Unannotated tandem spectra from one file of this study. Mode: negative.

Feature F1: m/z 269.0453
mz,intensity
240.0419,100

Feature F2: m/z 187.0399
mz,intensity
187.0404,100
183.0301,70

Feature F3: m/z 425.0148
mz,intensity
299.9908,100

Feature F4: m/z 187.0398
mz,intensity
159.0448,100

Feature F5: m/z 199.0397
mz,intensity
159.0448,100

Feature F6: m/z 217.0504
mz,intensity
159.0448,100

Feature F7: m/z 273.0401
mz,intensity
167.0348,100

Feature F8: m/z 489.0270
mz,intensity
159.0448,100

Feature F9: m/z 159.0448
mz,intensity
159.0448,100

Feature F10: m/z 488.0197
mz,intensity
159.0448,100

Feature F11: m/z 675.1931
mz,intensity
159.0448,100

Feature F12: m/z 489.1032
mz,intensity
173.0241,100
